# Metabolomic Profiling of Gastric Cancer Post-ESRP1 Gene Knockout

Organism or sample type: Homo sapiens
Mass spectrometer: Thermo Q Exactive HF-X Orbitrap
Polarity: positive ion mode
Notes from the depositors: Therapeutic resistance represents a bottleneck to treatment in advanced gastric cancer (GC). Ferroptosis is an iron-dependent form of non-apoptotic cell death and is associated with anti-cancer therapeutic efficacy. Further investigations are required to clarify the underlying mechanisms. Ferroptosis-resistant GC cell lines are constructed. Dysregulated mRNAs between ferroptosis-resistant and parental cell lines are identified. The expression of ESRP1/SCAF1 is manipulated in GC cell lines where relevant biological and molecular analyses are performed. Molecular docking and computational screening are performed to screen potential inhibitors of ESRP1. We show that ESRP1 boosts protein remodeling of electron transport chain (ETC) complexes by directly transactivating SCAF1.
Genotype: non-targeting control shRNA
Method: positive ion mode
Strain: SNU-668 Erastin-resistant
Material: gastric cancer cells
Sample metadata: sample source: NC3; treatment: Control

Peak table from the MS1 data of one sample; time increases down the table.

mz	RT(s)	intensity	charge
394.1711	148	1.4e6	1
488.7325	148	1.3e6	-
452.1765	148	9.8e5	-
474.7399	148	7.9e5	-
319.9451	149	1.5e6	2
336.1544	149	1.5e6	-
347.1916	149	1.4e6	-
320.1956	149	8.9e5	-
114.0735	149	8.2e6	-
201.1231	149	2.2e6	-
100.0760	149	2.0e6	-
360.2119	149	9.9e5	-
123.0404	150	5.8e6	-
195.1224	150	8.6e5	-
217.1043	150	8.4e5	-
103.1120	150	6.3e6	-
432.7004	150	2.8e6	2
261.1439	150	1.9e6	-
271.1758	150	1.7e6	2
317.1811	150	1.6e6	-
243.1335	151	1.3e6	-
310.8578	151	1.2e6	3
114.0735	151	8.1e6	-
384.1140	151	3.1e6	1
252.0722	151	1.2e6	-
527.2815	151	1.1e6	-
373.2072	151	1.1e6	-
364.5355	151	9.1e5	-
88.0761	152	5.8e6	-
419.7052	152	5.2e6	2
370.5393	152	4.6e6	3
375.6785	152	2.6e6	2
231.1699	152	1.3e6	-
304.1495	152	1.0e6	-
100.0247	152	7.6e6	-
278.1563	152	1.3e6	-
361.1708	152	1.1e6	-
389.2385	152	8.7e5	-
555.3061	152	8.3e5	2
82.0656	153	1.5e7	-
110.0089	153	1.1e7	-
82.0142	153	4.9e6	-
123.0404	153	6.1e6	-
416.7231	153	2.5e6	2
371.2078	153	8.5e5	-
346.6765	154	5.2e6	2
344.1808	154	9.6e5	-
334.2122	154	9.5e5	3
386.1716	154	8.9e5	2
417.2446	154	1.4e7	1
375.1871	154	1.2e7	2
276.1799	154	7.0e6	1
318.1656	154	2.1e6	-
103.1120	155	7.2e6	-
115.0948	155	2.1e6	-
188.0765	155	1.4e6	-
365.1915	155	1.1e6	-
246.1443	155	5.5e6	1
270.1918	155	1.0e6	-
337.1841	155	8.0e5	-
110.0089	155	1.1e7	-
114.0735	155	9.0e6	-
229.1542	155	3.8e6	-
241.1541	155	1.6e6	-
100.0246	156	7.1e6	-
83.5363	156	5.5e6	-
330.1672	156	1.2e6	2
408.8815	156	9.9e5	-
146.1174	157	9.3e6	1
83.0860	157	3.4e6	-
84.0960	157	1.3e6	-
280.1285	157	1.2e6	-
358.1963	157	1.0e6	2
85.0782	157	9.4e5	-
123.0404	158	6.4e6	-
102.0342	158	1.2e6	-
110.0089	158	1.2e7	-
308.6860	158	1.9e6	2
338.1338	158	1.8e6	-
209.1645	158	1.4e6	-
272.2325	158	1.1e6	-
125.0379	158	1.0e6	-
394.1712	158	9.8e5	-
94.5458	159	2.3e6	-
84.0838	159	1.5e6	-
141.0063	159	1.1e6	-
231.1699	159	1.5e6	-
337.1496	159	1.1e6	-
88.0761	160	6.5e6	-
330.2014	160	2.2e6	-
223.1073	160	1.3e6	-
239.1484	160	1.1e6	-
101.0255	160	1.1e6	-
160.0372	160	9.4e5	-
160.0816	160	8.8e5	-
118.0652	161	1.1e7	-
273.0713	161	4.1e6	1
365.1809	161	2.4e6	2
211.0923	161	1.2e6	-
203.0812	161	8.4e5	-
376.1864	161	7.9e5	-
159.0915	162	1.4e7	1
130.0651	162	1.1e7	1
132.0807	162	7.5e6	1
170.0600	162	7.0e6	1
227.0786	162	2.8e6	-
463.2268	162	2.6e6	3
142.0650	162	2.6e6	-
115.0543	162	2.6e6	-
160.0755	162	2.6e6	-
221.0917	162	1.8e6	-
206.0944	162	1.8e6	-
157.0758	162	1.3e6	-
152.0386	162	1.3e6	-
394.7281	162	1.3e6	-
409.1860	162	1.2e6	-
83.0151	162	1.1e6	-
519.2388	162	1.0e6	-
158.0837	162	1.0e6	-
407.1699	162	9.2e5	-
431.1554	162	9.0e5	-
158.0598	162	8.2e5	-
108.0810	162	8.0e5	-
143.0727	162	3.8e6	-
480.2784	162	1.3e6	-
84.0118	162	1.1e6	-
167.0126	162	1.0e6	-
148.0507	162	1.0e6	-
191.0945	162	1.0e6	-
117.0700	162	8.3e5	-
83.0379	163	5.3e6	-
320.5212	163	1.4e6	-
343.1967	163	1.0e6	-
95.0493	163	2.8e6	-
136.0616	164	6.0e6	-
98.5123	164	1.9e6	-
137.0151	164	1.3e7	1
201.0445	164	1.1e7	-
201.9921	164	5.5e6	-
156.0025	164	2.7e6	-
421.0553	164	2.4e6	-
85.1016	164	2.3e6	-
188.0773	164	1.6e6	-
89.0389	164	1.6e6	-
222.0289	164	5.2e6	-
622.0923	164	3.8e6	1
183.0205	164	3.7e6	-
138.0234	164	3.5e6	-
286.0319	164	3.3e6	-
620.0948	164	3.0e6	-
335.1050	164	2.9e6	-
157.0455	164	2.2e6	-
348.1755	164	2.2e6	-
203.0535	164	2.0e6	-
202.0679	164	1.9e6	-
167.0069	164	1.7e6	-
288.0294	164	1.5e6	-
113.0154	164	1.5e6	-
268.0215	165	1.1e7	1
202.0329	165	7.6e6	-
202.0354	165	6.8e6	-
155.0388	165	5.3e6	-
165.0100	165	4.6e6	-
203.0418	165	4.4e6	-
95.0494	165	3.7e6	-
155.0256	165	3.3e6	-
104.0497	165	3.2e6	-
199.3016	165	2.7e6	-
156.0753	165	2.6e6	-
200.7966	165	2.5e6	-
423.0530	165	2.3e6	-
224.0259	165	2.3e6	-
318.1652	165	2.1e6	-
202.0266	165	1.9e6	-
205.1024	165	1.9e6	-
303.0541	165	1.9e6	-
202.0216	165	1.8e6	-
157.0360	165	1.7e6	-
77.0387	165	1.4e6	-
80.1630	165	1.2e6	-
139.0122	165	6.2e6	-
102.0467	165	4.0e6	-
125.0155	165	3.7e6	-
309.0477	165	3.1e6	-
182.0364	165	2.3e6	-
328.0789	165	2.2e6	-
79.0758	165	2.2e6	-
389.2020	165	1.9e6	-
77.0395	165	1.6e6	-
222.5398	165	1.5e6	-
283.9991	165	1.3e6	-
315.1276	165	1.3e6	-
149.0476	165	1.2e6	-
80.0936	165	1.2e6	-
313.1305	166	3.6e6	-
261.1262	166	2.8e6	-
214.0504	166	2.2e6	-
165.0606	166	1.2e6	-
80.1723	166	1.0e6	-
281.1125	166	1.3e7	1
192.0687	166	6.5e6	-
280.1287	166	1.7e6	-
86.0605	166	9.9e5	-
114.0735	167	1.0e7	-
144.0653	167	3.0e6	-
195.1013	167	2.6e6	-
114.1138	167	1.4e6	-
145.0494	167	1.3e6	-
110.0088	167	1.4e7	-
115.0948	167	1.1e7	-
127.0390	168	1.2e6	-
396.8418	168	1.0e6	-
135.0804	168	9.7e5	-
103.1120	168	9.0e6	-
83.0860	168	5.0e6	-
249.1569	168	3.3e6	-
96.0811	168	1.1e6	-
145.1221	168	9.5e5	-
159.9690	168	8.5e5	-
82.0142	169	6.7e6	-
91.0577	169	4.3e6	-
209.1645	169	2.1e6	-
513.7928	169	1.2e6	-
280.1872	169	9.9e5	-
274.6460	169	8.5e5	-
382.1949	169	8.4e5	-
143.1065	169	7.9e5	-
105.0035	169	4.7e6	-
376.1705	169	1.7e6	-
690.8172	169	1.0e6	-
461.7580	169	9.3e5	-
580.8102	169	8.8e5	-
215.1638	169	8.2e5	-
394.2200	170	2.2e6	-
524.9570	170	2.1e6	3
272.2325	170	1.4e6	-
411.9537	170	1.2e6	-
130.0498	170	1.1e6	-
202.0160	170	9.0e5	-
102.0916	170	9.9e6	-
91.0549	170	6.2e6	-
112.0064	170	2.1e6	-
393.9695	170	1.7e6	-
548.9367	170	1.6e6	3
412.2046	170	1.2e6	-
471.7469	170	9.4e5	-
265.1308	170	8.6e5	-
123.0403	170	7.5e6	-
99.5314	170	1.2e6	-
159.0275	170	1.0e6	-
524.2682	170	9.8e5	-
200.1023	171	1.2e6	-
400.2181	171	1.1e6	-
314.2068	171	8.5e5	-
114.0868	171	7.9e5	-
300.2012	171	9.3e5	-
412.1680	171	8.4e5	-
283.1746	171	8.1e5	-
180.1017	172	9.6e6	1
596.9819	172	3.7e6	3
480.7759	172	2.7e6	2
158.0963	172	1.2e6	-
149.0476	172	1.2e6	-
194.1174	172	1.1e6	-
98.9845	172	9.6e5	-
362.1911	172	8.1e5	-
447.9877	172	2.9e6	2
390.1862	172	1.9e6	-
114.0690	172	1.3e6	-
355.1696	172	1.3e6	-
70.0131	172	1.0e6	-
549.6036	172	8.9e5	-
123.0404	173	8.3e6	-
246.1695	173	7.0e6	1
473.2652	173	5.2e6	2
413.2076	173	2.8e6	2
231.1699	173	2.4e6	-
200.0613	173	1.2e6	-
114.0867	173	1.1e6	-
437.2606	173	1.1e6	-
84.0783	173	1.8e6	-
448.2387	174	2.5e6	-
269.0948	174	3.3e6	1
94.0654	174	1.1e6	-
529.7892	175	5.7e6	2
113.0599	175	1.1e6	-
360.8509	175	8.2e5	-
199.9957	176	9.1e5	-
395.8077	176	1.6e6	-
395.6070	177	2.3e6	-
95.0494	177	1.5e6	-
200.0580	177	1.5e6	-
108.0810	177	8.3e5	-
114.0955	177	7.9e5	-
73.5323	177	9.6e6	-
286.1754	177	1.7e6	-
494.2572	177	5.8e6	-
494.0066	177	5.0e6	2
91.0577	177	4.1e6	-
395.4065	177	2.8e6	-
125.1121	177	1.8e6	-
114.0961	178	1.4e6	-
114.1136	178	1.3e6	-
149.0476	178	1.2e6	-
115.0948	178	1.2e7	1
123.0403	178	1.0e7	-
83.5395	178	9.1e5	-
396.0081	178	8.9e5	-
73.5323	179	1.0e7	-
100.0246	179	9.5e6	-
82.0142	179	8.5e6	-
344.1807	179	2.0e6	-
494.7588	179	1.7e6	-
114.0868	179	1.4e6	-
114.0872	179	1.3e6	-
261.1439	179	1.1e6	-
640.3647	179	1.2e6	-
499.4987	179	9.8e5	-
658.3401	180	1.5e6	3
470.7210	180	1.2e6	2
499.7498	180	1.1e6	-
73.5323	180	1.1e7	-
136.0731	180	4.2e6	1
200.0764	180	1.1e6	-
132.1018	181	1.1e7	-
100.0246	181	9.4e6	1
84.9601	181	1.2e6	-
540.2816	181	9.0e5	2
223.0922	181	8.8e5	-
200.0579	181	8.4e5	-
102.0916	182	1.0e7	-
461.9826	182	1.0e6	2
344.2268	182	1.2e6	-
506.2380	182	9.5e5	-
84.0668	183	1.8e6	-
326.2065	183	8.4e5	-
132.1018	183	1.1e7	-
525.9130	183	1.1e6	3
95.0859	184	8.8e5	-
101.0254	184	1.4e6	-
103.1120	185	8.3e6	-
115.0948	185	8.6e6	-
110.0088	185	1.4e7	-
83.5363	185	7.5e6	-
95.0494	185	1.1e6	-
356.2533	185	1.1e6	-
682.3285	185	8.7e5	2
102.0916	186	9.7e6	-
358.1963	186	1.8e6	-
106.0043	186	8.1e5	-
73.5323	187	1.1e7	-
100.0246	187	9.3e6	-
288.1728	187	3.2e6	2
84.0670	188	1.7e6	-
103.1120	188	7.5e6	-
492.2970	188	1.2e6	2
382.2230	189	9.8e5	-
107.0010	189	9.3e5	-
82.0142	190	7.8e6	-
81.5210	190	1.9e6	-
100.0246	190	9.7e6	-
114.0735	191	9.2e6	-
103.1120	191	7.9e6	-
172.0701	191	8.5e5	-
132.1018	192	1.2e7	-
251.6648	192	3.7e6	2
353.2048	192	3.6e6	2
190.0894	192	2.0e6	-
156.0573	192	1.7e6	-
563.6083	192	1.4e6	3
104.0609	192	1.0e6	-
102.1280	192	1.1e7	-
119.0856	192	1.9e6	-
139.0308	192	1.2e6	-
88.0761	193	6.3e6	-
88.1125	193	4.0e6	-
115.0948	193	5.4e6	-
388.2532	193	1.4e6	-
552.2529	193	1.1e6	2
149.0475	193	9.8e5	-
73.5323	193	1.2e7	-
86.0968	193	4.2e6	1
124.0411	193	1.6e6	-
265.1540	193	8.8e5	-
114.0735	194	9.4e6	1
102.0916	194	9.3e6	-
82.0142	194	7.7e6	-
95.0442	194	5.7e6	-
402.2281	194	1.9e6	2
354.2378	194	1.5e6	-
320.1234	194	3.5e6	1
549.2783	194	1.4e6	2
94.0654	194	1.1e6	-
450.7599	195	3.2e6	2
95.0493	195	9.7e5	-
103.1120	195	7.2e6	-
160.1330	195	1.6e6	-
252.1748	195	1.0e6	-
486.2546	196	1.0e6	-
82.0142	196	7.6e6	-
